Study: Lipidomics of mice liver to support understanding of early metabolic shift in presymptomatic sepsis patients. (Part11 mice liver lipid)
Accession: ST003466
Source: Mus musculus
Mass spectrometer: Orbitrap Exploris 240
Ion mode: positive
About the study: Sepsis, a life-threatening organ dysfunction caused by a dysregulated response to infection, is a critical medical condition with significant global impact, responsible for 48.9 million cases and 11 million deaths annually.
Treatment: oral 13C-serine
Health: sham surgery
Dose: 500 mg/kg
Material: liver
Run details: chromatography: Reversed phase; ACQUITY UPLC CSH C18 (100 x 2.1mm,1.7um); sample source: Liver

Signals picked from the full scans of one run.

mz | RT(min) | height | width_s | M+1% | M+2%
297.082 | 1.07 | 9.5e6 | 4 | 23 | 14
570.356 | 1.07 | 6.6e6 | 3 | 31 | -
223.064 | 1.07 | 6.4e6 | 4 | - | -
389.112 | 1.07 | 6.2e6 | 4 | 34 | 18
558.296 | 1.07 | 5.5e6 | 3 | 35 | 15
299.062 | 1.07 | 3.6e6 | 4 | - | -
371.101 | 1.07 | 3.5e6 | 3 | 27 | 14
434.170 | 1.07 | 3.0e6 | 4 | 38 | 21
502.293 | 1.09 | 1.9e7 | 3 | 30 | 8
478.293 | 1.12 | 5.4e6 | 3 | 30 | -
424.342 | 1.12 | 2.3e6 | 3 | 27 | -
546.355 | 1.17 | 9.9e6 | 4 | 33 | 7
570.356 | 1.17 | 4.4e6 | 3 | 37 | 8
302.224 | 1.23 | 3.8e6 | 4 | 21 | 3
572.371 | 1.31 | 1.5e6 | 4 | 32 | 8
293.248 | 1.32 | 2.5e6 | 4 | 22 | -
522.355 | 1.33 | 2.5e7 | 4 | 30 | 6
309.242 | 1.33 | 6.0e6 | 6 | - | -
277.216 | 1.33 | 1.9e6 | 6 | - | -
496.340 | 1.34 | 1.3e8 | 4 | 30 | 6
518.322 | 1.34 | 3.6e6 | 3 | 32 | -
634.291 | 1.34 | 2.1e6 | 3 | 31 | 8
426.358 | 1.39 | 2.2e6 | 4 | 30 | -
529.399 | 1.40 | 9.2e6 | 4 | 31 | 6
454.293 | 1.40 | 6.3e6 | 3 | 27 | 8
463.131 | 1.41 | 4.8e7 | 3 | 42 | 24
508.188 | 1.41 | 2.4e7 | 3 | 44 | 26
371.101 | 1.41 | 2.3e7 | 3 | 33 | 16
297.082 | 1.41 | 2.0e7 | 3 | - | -
445.120 | 1.41 | 1.8e7 | 3 | 38 | 23
223.064 | 1.41 | 1.6e7 | 3 | - | -
480.157 | 1.41 | 1.0e7 | 3 | 39 | 25
299.062 | 1.41 | 7.9e6 | 3 | - | -
485.113 | 1.41 | 6.2e6 | 4 | 40 | 24
501.087 | 1.41 | 5.2e6 | 3 | 43 | 35
298.082 | 1.41 | 4.0e6 | 3 | - | -
522.204 | 1.41 | 2.8e6 | 3 | 52 | 28
299.078 | 1.41 | 2.7e6 | 3 | 15 | 7
202.078 | 1.41 | 2.5e6 | 5 | 12 | -
224.062 | 1.41 | 2.2e6 | 3 | 10 | -
281.051 | 1.41 | 2.1e6 | 3 | - | -
225.043 | 1.41 | 1.7e6 | 3 | - | -
225.060 | 1.41 | 1.6e6 | 3 | - | -
300.061 | 1.41 | 1.5e6 | 3 | - | -
604.363 | 1.43 | 4.8e6 | 3 | 43 | 10
531.274 | 1.43 | 3.2e6 | 3 | 38 | 8
355.070 | 1.43 | 2.8e6 | 3 | 31 | 18
548.301 | 1.43 | 1.5e6 | 4 | 36 | -
480.309 | 1.49 | 4.7e6 | 4 | 29 | 7
259.206 | 1.64 | 3.0e6 | 3 | 20 | 2
524.371 | 1.91 | 4.8e7 | 5 | 31 | 6
269.226 | 1.97 | 1.9e7 | 3 | 22 | 2
286.229 | 1.97 | 6.6e6 | 4 | 18 | -
255.211 | 1.97 | 4.8e6 | 4 | 22 | -
298.347 | 1.98 | 2.2e6 | 4 | 22 | -
596.223 | 2.00 | 5.1e6 | 4 | 49 | 45
575.105 | 2.00 | 3.4e6 | 3 | 55 | 49
568.192 | 2.00 | 1.6e6 | 3 | 54 | 36
554.176 | 2.01 | 1.4e8 | 4 | 50 | 34
371.101 | 2.01 | 1.1e8 | 4 | 32 | 18
582.207 | 2.01 | 4.5e7 | 4 | 52 | 34
537.149 | 2.01 | 3.3e7 | 4 | 49 | 32
519.139 | 2.01 | 1.2e7 | 4 | 48 | 28
355.070 | 2.01 | 8.3e6 | 4 | 24 | 19
482.324 | 2.01 | 8.0e6 | 5 | 28 | 6
223.064 | 2.01 | 4.8e6 | 4 | - | -
559.131 | 2.01 | 2.3e6 | 3 | 46 | 30
445.120 | 2.01 | 1.7e6 | 4 | 44 | 30
315.093 | 2.01 | 1.6e6 | 3 | 21 | -
202.078 | 2.02 | 5.0e6 | 4 | 10 | -
284.331 | 2.04 | 4.6e6 | 4 | 18 | -
518.369 | 2.04 | 1.9e6 | 3 | 41 | -
714.605 | 2.14 | 2.8e6 | 6 | 44 | 12
745.514 | 2.16 | 6.2e6 | 3 | 40 | 13
686.574 | 2.17 | 1.2e7 | 4 | 41 | 9
691.529 | 2.17 | 1.1e7 | 5 | 41 | 10
353.266 | 2.17 | 5.9e6 | 4 | 20 | 3
415.237 | 2.17 | 4.0e6 | 5 | 22 | 3
685.577 | 2.17 | 2.9e6 | 4 | - | -
707.503 | 2.17 | 2.7e6 | 5 | 38 | 15
690.533 | 2.17 | 2.5e6 | 5 | - | -
371.101 | 2.22 | 4.6e6 | 5 | 29 | 19
440.410 | 2.25 | 5.7e7 | 4 | 30 | 5
683.388 | 2.38 | 1.7e6 | 3 | 37 | 15
449.152 | 2.38 | 1.6e6 | 3 | 23 | -
642.210 | 2.90 | 1.8e6 | 5 | 53 | -
656.226 | 2.91 | 2.9e7 | 5 | 57 | 41
670.242 | 2.91 | 4.2e6 | 5 | 54 | 40
628.195 | 2.92 | 2.9e8 | 4 | 58 | 41
371.101 | 2.92 | 2.2e7 | 4 | 30 | 16
223.064 | 2.92 | 1.6e7 | 4 | - | -
611.168 | 2.92 | 1.4e7 | 4 | 49 | 39
202.078 | 2.92 | 9.5e6 | 3 | 13 | -
445.120 | 2.92 | 7.5e6 | 4 | 40 | 26
593.158 | 2.92 | 7.0e6 | 4 | 61 | 45
649.124 | 2.92 | 5.4e6 | 4 | 56 | 50
355.070 | 2.92 | 3.3e6 | 5 | 40 | 15
203.086 | 2.92 | 2.7e6 | 3 | - | -
224.063 | 2.92 | 2.6e6 | 3 | - | -
634.152 | 2.92 | 1.6e6 | 5 | - | -
389.112 | 2.92 | 1.6e6 | 5 | 36 | -
633.150 | 2.93 | 2.3e6 | 5 | - | -
747.592 | 3.01 | 1.6e6 | 3 | 48 | 13
381.298 | 3.14 | 2.1e7 | 3 | 24 | 3
443.268 | 3.14 | 4.1e6 | 5 | 25 | 4
739.606 | 3.14 | 2.8e6 | 3 | 46 | -
746.595 | 3.14 | 2.4e6 | 5 | - | -
769.574 | 3.14 | 2.2e6 | 4 | 45 | 14
359.316 | 3.14 | 1.9e6 | 4 | 23 | -
341.305 | 3.14 | 1.9e6 | 4 | 18 | -
747.592 | 3.15 | 1.0e7 | 5 | 49 | 12
742.637 | 3.15 | 8.3e6 | 4 | 44 | 13
801.576 | 3.15 | 6.5e6 | 3 | 46 | 13
763.566 | 3.15 | 2.5e6 | 5 | 47 | 16
741.640 | 3.15 | 1.9e6 | 4 | - | -
445.120 | 3.23 | 8.2e6 | 4 | 40 | 23
522.204 | 3.23 | 7.1e6 | 4 | 45 | 26
554.176 | 3.26 | 2.1e6 | 4 | 45 | 31
468.441 | 3.27 | 3.0e7 | 4 | 33 | 5
416.374 | 3.31 | 1.6e6 | 4 | 27 | 4
371.316 | 3.32 | 3.0e7 | 3 | 24 | 3
393.298 | 3.32 | 6.8e6 | 3 | 25 | 3
259.190 | 3.32 | 4.3e6 | 3 | 17 | 2
371.101 | 3.43 | 2.4e6 | 4 | 31 | 16
478.178 | 3.43 | 2.1e6 | 3 | 39 | 23
723.588 | 3.44 | 3.0e6 | 3 | 45 | 12
362.298 | 3.44 | 2.6e6 | 4 | 51 | -
538.145 | 3.57 | 1.1e7 | 4 | 51 | 34
521.118 | 3.57 | 8.2e6 | 4 | 48 | 34
723.588 | 3.63 | 2.5e6 | 4 | 45 | 12
532.391 | 3.68 | 1.1e7 | 4 | 36 | 8
504.360 | 3.68 | 4.3e6 | 4 | 36 | 6
476.329 | 3.68 | 3.8e6 | 4 | 29 | 6
459.302 | 3.68 | 3.7e6 | 4 | 31 | 4
518.376 | 3.68 | 1.6e6 | 4 | 38 | 6
540.426 | 3.71 | 1.4e7 | 4 | 32 | 7
702.213 | 3.74 | 4.6e8 | 5 | 66 | 50
730.245 | 3.74 | 2.9e7 | 5 | 65 | 49
202.078 | 3.74 | 1.1e7 | 4 | 13 | -
758.276 | 3.74 | 5.8e6 | 4 | 70 | 62
723.142 | 3.74 | 5.5e6 | 5 | 71 | 58
668.177 | 3.74 | 4.8e6 | 4 | 68 | 28
707.169 | 3.74 | 3.4e6 | 4 | 48 | 43
223.064 | 3.74 | 2.4e6 | 5 | - | -
884.544 | 3.74 | 2.3e6 | 4 | 57 | -
729.225 | 3.74 | 1.9e6 | 4 | - | -
463.130 | 3.74 | 1.8e6 | 3 | - | -
355.070 | 3.74 | 1.6e6 | 5 | 28 | -
716.229 | 3.74 | 1.6e6 | 4 | 68 | 47
667.177 | 3.75 | 5.9e6 | 5 | - | -
744.260 | 3.75 | 5.7e6 | 4 | 69 | 49
445.120 | 3.75 | 5.4e6 | 4 | 36 | 35
685.187 | 3.75 | 5.3e6 | 4 | 60 | 60
371.101 | 3.75 | 4.3e6 | 4 | 29 | 13
594.158 | 3.75 | 2.6e6 | 4 | - | -
315.093 | 3.75 | 2.0e6 | 5 | - | -
203.086 | 3.75 | 2.0e6 | 4 | - | -
593.158 | 3.76 | 3.3e6 | 5 | - | -
595.156 | 3.76 | 1.8e6 | 3 | - | -
629.196 | 3.76 | 1.5e6 | 6 | 51 | -
628.194 | 3.77 | 1.8e6 | 5 | - | -
338.342 | 3.91 | 3.2e6 | 5 | 23 | 3
836.544 | 4.08 | 1.9e6 | 7 | 52 | 17
667.177 | 4.10 | 2.2e6 | 4 | 66 | 45
297.279 | 4.10 | 2.0e6 | 5 | 20 | -
596.223 | 4.15 | 1.8e7 | 4 | 55 | 35
519.139 | 4.15 | 2.5e6 | 4 | 45 | 30
503.887 | 4.17 | 1.7e6 | 4 | 66 | -
762.180 | 4.35 | 4.1e6 | 7 | 70 | 56
552.197 | 4.45 | 5.8e6 | 5 | 52 | 34
829.584 | 4.49 | 2.7e6 | 5 | 59 | 16
801.552 | 4.50 | 4.2e6 | 5 | 54 | 16
822.482 | 4.50 | 4.2e6 | 5 | 54 | 21
612.163 | 4.56 | 1.8e7 | 5 | 58 | 41
554.442 | 4.59 | 1.9e6 | 5 | 36 | 11
552.197 | 4.72 | 3.4e6 | 4 | 52 | 32
781.187 | 4.74 | 1.8e6 | 5 | - | -
803.244 | 4.74 | 1.7e6 | 5 | - | -
776.232 | 4.75 | 3.6e8 | 5 | 74 | 60
804.264 | 4.75 | 2.3e7 | 5 | 69 | 56
202.078 | 4.75 | 1.1e7 | 5 | 11 | -
832.295 | 4.75 | 7.9e6 | 4 | 70 | 54
818.280 | 4.75 | 4.4e6 | 5 | - | -
741.194 | 4.75 | 4.4e6 | 5 | - | -
797.161 | 4.75 | 4.4e6 | 5 | 80 | 61
819.282 | 4.75 | 3.8e6 | 5 | 71 | 29
203.086 | 4.75 | 2.8e6 | 4 | - | -
782.186 | 4.75 | 1.6e6 | 5 | - | -
742.196 | 4.77 | 3.5e6 | 5 | 76 | 38
726.530 | 4.79 | 6.2e6 | 5 | 50 | 12
670.468 | 4.80 | 5.5e6 | 5 | 44 | 11
762.180 | 4.92 | 8.0e6 | 5 | 70 | 59
568.457 | 5.01 | 5.5e6 | 5 | 36 | 9
804.554 | 5.05 | 2.0e6 | 7 | 51 | 16
778.538 | 5.16 | 1.6e6 | 7 | 53 | -
780.554 | 5.26 | 5.9e6 | 7 | 52 | 17
762.180 | 5.28 | 5.0e6 | 5 | 71 | 57
790.211 | 5.28 | 2.8e6 | 5 | 67 | 55
804.554 | 5.35 | 7.6e6 | 7 | 53 | 17
854.569 | 5.37 | 3.6e6 | 7 | 56 | 19
670.242 | 5.41 | 2.2e7 | 5 | 63 | 46
876.560 | 5.51 | 2.7e6 | 6 | 55 | 15
754.538 | 5.52 | 2.1e6 | 7 | 49 | 14
830.569 | 5.67 | 2.8e7 | 7 | 56 | 18
902.575 | 5.69 | 2.2e6 | 7 | 52 | 18
780.554 | 5.72 | 1.2e7 | 7 | 52 | 16
762.507 | 5.72 | 2.9e6 | 7 | 48 | 16
686.182 | 5.73 | 1.2e7 | 6 | 64 | 48
730.538 | 5.76 | 5.6e6 | 7 | 47 | 14
804.553 | 5.78 | 3.1e6 | 8 | 60 | -
626.216 | 5.87 | 7.7e6 | 6 | 61 | 42
792.554 | 5.92 | 2.5e6 | 7 | 51 | 16
756.554 | 5.96 | 2.1e7 | 13 | 49 | 15
788.522 | 6.06 | 5.6e6 | 7 | 51 | 19
806.569 | 6.07 | 6.7e7 | 7 | 51 | 15
780.554 | 6.07 | 1.0e7 | 7 | 51 | 16
828.551 | 6.07 | 2.5e6 | 6 | 53 | -
738.507 | 6.12 | 3.4e6 | 7 | 47 | 11
878.282 | 6.14 | 2.0e7 | 6 | 80 | 76
906.314 | 6.14 | 6.8e6 | 6 | 82 | 62
850.251 | 6.15 | 2.3e8 | 7 | 82 | 70
202.078 | 6.15 | 5.9e6 | 7 | 11 | -
892.298 | 6.15 | 3.4e6 | 7 | 88 | 65
871.180 | 6.15 | 2.7e6 | 6 | - | -
872.181 | 6.15 | 2.4e6 | 5 | 78 | 43
815.215 | 6.16 | 1.7e6 | 6 | - | -
626.216 | 6.25 | 1.9e6 | 7 | 62 | 39
702.214 | 6.29 | 6.0e6 | 6 | 66 | 49
730.245 | 6.29 | 4.4e6 | 6 | 72 | 54
685.187 | 6.29 | 1.6e6 | 7 | 71 | 50
782.569 | 6.32 | 8.2e7 | 7 | 51 | 15
804.551 | 6.32 | 2.9e6 | 7 | 54 | -
698.499 | 6.34 | 3.9e6 | 6 | 42 | 12
754.562 | 6.34 | 3.5e6 | 7 | 51 | -
768.554 | 6.35 | 3.6e6 | 7 | 49 | 17
707.169 | 6.53 | 6.2e6 | 6 | 62 | 48
723.143 | 6.53 | 4.9e6 | 7 | 70 | 60
597.135 | 6.53 | 1.6e6 | 7 | 41 | 18
744.260 | 6.54 | 4.2e6 | 7 | 71 | 52
667.176 | 6.54 | 2.1e6 | 7 | - | -
730.245 | 6.56 | 1.8e7 | 7 | 71 | 51
702.214 | 6.57 | 2.5e7 | 7 | 66 | 48
595.137 | 6.57 | 4.2e6 | 7 | 59 | -
764.522 | 6.59 | 5.6e6 | 14 | 53 | 20
759.587 | 6.59 | 2.2e6 | 5 | 50 | 13
756.554 | 6.61 | 4.9e7 | 7 | 50 | 15
744.554 | 6.62 | 2.0e7 | 6 | 47 | 13
794.569 | 6.62 | 3.7e6 | 7 | 50 | 17
370.355 | 6.62 | 1.6e6 | 9 | 17 | -
369.352 | 6.65 | 5.3e6 | 9 | - | -
834.572 | 6.65 | 1.6e6 | 5 | 62 | 25
703.575 | 6.70 | 4.2e7 | 8 | 48 | 13
725.557 | 6.72 | 2.0e6 | 6 | 46 | -
1221.341 | 6.75 | 2.9e6 | 7 | - | -
846.530 | 6.75 | 2.7e6 | 10 | 42 | -
890.523 | 6.76 | 2.8e6 | 10 | 62 | 25
896.539 | 6.76 | 2.0e6 | 10 | 68 | -
928.591 | 6.76 | 1.9e6 | 9 | - | -
422.762 | 6.76 | 1.9e6 | 9 | 43 | -
203.086 | 6.77 | 3.6e6 | 8 | - | -
1228.322 | 6.77 | 1.6e6 | 7 | 178 | -
1262.820 | 6.77 | 1.5e6 | 6 | 94 | -
806.569 | 6.78 | 1.3e9 | 8 | 54 | 17
202.078 | 6.78 | 1.8e7 | 7 | 12 | -
740.522 | 6.78 | 9.9e6 | 6 | 50 | 17
825.543 | 6.78 | 3.5e6 | 7 | 128 | -
829.054 | 6.78 | 3.2e6 | 8 | - | -
1220.339 | 6.78 | 2.9e6 | 5 | 131 | -
201.646 | 6.78 | 2.0e6 | 8 | - | -
817.558 | 6.78 | 2.0e6 | 8 | - | -
845.529 | 6.80 | 6.7e6 | 9 | - | -
818.059 | 6.80 | 3.4e6 | 6 | 60 | -
1222.343 | 6.80 | 1.6e6 | 5 | - | -
1221.844 | 6.81 | 2.4e6 | 6 | - | -
1231.333 | 6.81 | 1.5e6 | 5 | 197 | -
828.551 | 6.82 | 4.0e7 | 10 | 58 | 19
844.525 | 6.83 | 1.1e7 | 10 | - | -
770.570 | 6.83 | 4.2e6 | 9 | 43 | -
1254.328 | 6.83 | 1.8e6 | 8 | 188 | -
706.538 | 6.86 | 4.0e6 | 7 | 42 | 11
738.647 | 6.98 | 3.6e6 | 9 | 50 | 10
854.567 | 6.99 | 4.7e6 | 7 | 59 | 20
832.585 | 7.00 | 1.0e8 | 8 | 57 | 19
836.544 | 7.01 | 6.9e6 | 7 | 56 | 21
744.260 | 7.16 | 1.9e7 | 7 | 69 | 52
925.513 | 7.20 | 1.8e6 | 8 | - | -
792.552 | 7.20 | 1.8e6 | 5 | - | -
732.554 | 7.21 | 2.3e7 | 9 | 46 | -
909.545 | 7.21 | 4.1e6 | 7 | 54 | -
536.165 | 7.22 | 3.2e6 | 6 | 48 | -
932.621 | 7.22 | 2.1e6 | 8 | 51 | -
930.609 | 7.24 | 3.4e6 | 6 | 54 | -
734.559 | 7.24 | 3.0e6 | 11 | - | -
904.591 | 7.25 | 9.1e7 | 7 | 57 | 18
887.564 | 7.25 | 2.1e7 | 7 | 53 | 14
627.535 | 7.25 | 1.8e7 | 6 | 44 | 9
794.059 | 7.25 | 1.9e6 | 10 | - | -
858.598 | 7.27 | 3.4e6 | 8 | 67 | -
802.042 | 7.28 | 2.0e6 | 9 | - | -
202.078 | 7.29 | 2.4e7 | 8 | - | -
782.569 | 7.30 | 1.9e9 | 8 | 50 | 15
764.522 | 7.30 | 3.2e8 | 8 | 51 | 17
623.502 | 7.30 | 2.2e6 | 5 | - | -
837.611 | 7.31 | 2.1e6 | 6 | - | -
792.519 | 7.31 | 1.6e6 | 7 | - | -
203.086 | 7.32 | 4.6e6 | 8 | - | -
1183.799 | 7.32 | 1.7e6 | 4 | - | -
786.505 | 7.33 | 4.8e6 | 12 | 47 | -
203.081 | 7.33 | 2.4e6 | 9 | - | -
801.544 | 7.33 | 1.9e6 | 8 | 77 | -
410.762 | 7.33 | 1.5e6 | 9 | - | -
793.561 | 7.34 | 2.2e6 | 11 | 78 | -
793.021 | 7.34 | 1.9e6 | 5 | - | -
866.524 | 7.34 | 1.6e6 | 12 | 68 | -
804.551 | 7.35 | 2.9e7 | 13 | 53 | -
820.524 | 7.35 | 8.1e6 | 12 | 56 | 21
761.202 | 7.48 | 4.5e6 | 6 | 75 | 39
830.567 | 7.49 | 1.3e7 | 6 | 52 | -
760.201 | 7.49 | 5.6e6 | 8 | - | -
852.231 | 7.49 | 4.3e6 | 7 | 83 | 77
846.540 | 7.49 | 3.3e6 | 9 | 52 | -
880.261 | 7.49 | 1.6e6 | 5 | 79 | 76
766.563 | 7.50 | 1.8e6 | 8 | 49 | -
808.585 | 7.53 | 2.7e8 | 8 | 54 | 17
790.537 | 7.53 | 7.2e7 | 7 | 52 | 17
820.584 | 7.53 | 7.8e6 | 8 | 53 | 18
880.590 | 7.53 | 2.9e6 | 8 | - | -
812.543 | 7.54 | 9.0e6 | 8 | 55 | 24
1173.844 | 7.55 | 1.6e6 | 9 | - | -
1161.339 | 7.58 | 1.8e6 | 6 | - | -
758.569 | 7.59 | 1.8e9 | 9 | 49 | 15
202.078 | 7.59 | 2.0e7 | 9 | 8 | -
797.530 | 7.59 | 5.5e6 | 12 | - | -
1149.343 | 7.59 | 3.8e6 | 8 | 33 | -
203.086 | 7.59 | 3.6e6 | 10 | - | -
1157.326 | 7.59 | 1.9e6 | 8 | - | -
770.062 | 7.60 | 3.9e6 | 8 | - | -
1156.322 | 7.60 | 2.7e6 | 7 | 117 | -
790.575 | 7.61 | 5.6e6 | 9 | 58 | -
759.501 | 7.61 | 4.6e6 | 9 | - | -
777.541 | 7.61 | 4.2e6 | 6 | 97 | -
842.521 | 7.61 | 3.5e6 | 11 | - | -
1148.337 | 7.61 | 3.0e6 | 7 | 168 | -
1182.332 | 7.61 | 2.3e6 | 8 | 99 | -
781.055 | 7.62 | 2.9e6 | 10 | - | -
835.604 | 7.62 | 2.2e6 | 8 | - | -
1157.829 | 7.62 | 1.8e6 | 6 | 70 | -
398.762 | 7.62 | 1.8e6 | 7 | - | -
796.525 | 7.63 | 9.8e6 | 12 | - | -
769.557 | 7.63 | 4.0e6 | 7 | 64 | -
741.193 | 7.63 | 3.6e6 | 7 | 53 | 45
1149.841 | 7.63 | 2.6e6 | 8 | - | -
1159.335 | 7.63 | 1.8e6 | 7 | 138 | -
780.551 | 7.64 | 3.9e7 | 12 | 51 | -
1184.337 | 7.64 | 1.7e6 | 8 | - | -
1182.830 | 7.66 | 3.5e6 | 5 | 51 | -
798.530 | 7.66 | 2.1e6 | 12 | 47 | -
776.232 | 7.67 | 4.9e6 | 8 | 68 | 61
848.542 | 7.69 | 2.0e6 | 14 | 52 | -
700.234 | 7.81 | 8.5e6 | 8 | 64 | 48
784.585 | 7.84 | 2.6e8 | 8 | 52 | 16
820.585 | 7.84 | 1.5e7 | 9 | 55 | 18
834.600 | 7.85 | 6.3e6 | 8 | 56 | 16
740.522 | 7.86 | 8.5e7 | 7 | 49 | 16
806.567 | 7.86 | 1.8e7 | 8 | 51 | -
762.504 | 7.86 | 4.3e6 | 8 | 52 | -
822.540 | 7.86 | 3.9e6 | 9 | 60 | 24
1480.040 | 7.86 | 1.8e6 | 6 | 107 | 62
720.554 | 7.91 | 1.8e6 | 9 | 42 | 12
792.591 | 7.99 | 2.1e6 | 11 | - | -
952.301 | 8.03 | 1.5e7 | 8 | 88 | 78
924.270 | 8.04 | 1.4e8 | 8 | 90 | 82
850.251 | 8.04 | 2.0e6 | 9 | - | -
980.332 | 8.05 | 5.3e6 | 10 | 91 | 81
966.316 | 8.05 | 2.8e6 | 9 | 80 | 67
851.252 | 8.05 | 1.9e6 | 8 | 77 | -
788.520 | 8.08 | 3.6e6 | 9 | - | -
766.538 | 8.10 | 6.4e7 | 8 | 49 | 15
796.585 | 8.10 | 9.7e6 | 8 | 51 | 14
789.523 | 8.11 | 1.8e6 | 9 | - | -
775.595 | 8.13 | 3.0e6 | 8 | 42 | 10
753.613 | 8.14 | 4.0e7 | 8 | 44 | 12
880.261 | 8.14 | 3.7e6 | 8 | 83 | 71
834.600 | 8.14 | 2.3e6 | 9 | 54 | 21
752.607 | 8.15 | 2.5e6 | 8 | - | -
908.293 | 8.16 | 2.8e6 | 8 | 83 | 72
852.230 | 8.17 | 5.2e6 | 8 | 77 | 66
818.607 | 8.17 | 1.7e6 | 10 | 65 | -
808.585 | 8.18 | 2.8e7 | 10 | 54 | -
716.522 | 8.19 | 3.2e7 | 9 | 47 | 15
830.567 | 8.19 | 2.2e6 | 9 | 56 | -
784.585 | 8.20 | 6.2e7 | 10 | 51 | 14
766.575 | 8.20 | 5.9e6 | 9 | 49 | 12
806.567 | 8.20 | 5.5e6 | 10 | 47 | -
746.569 | 8.20 | 3.0e6 | 10 | 52 | 15
738.504 | 8.20 | 2.1e6 | 9 | 44 | -
748.528 | 8.27 | 4.4e6 | 9 | 48 | 14
778.538 | 8.42 | 2.1e6 | 9 | 52 | -
742.538 | 8.44 | 2.3e7 | 9 | 47 | 15
796.585 | 8.44 | 1.4e7 | 9 | 53 | 16
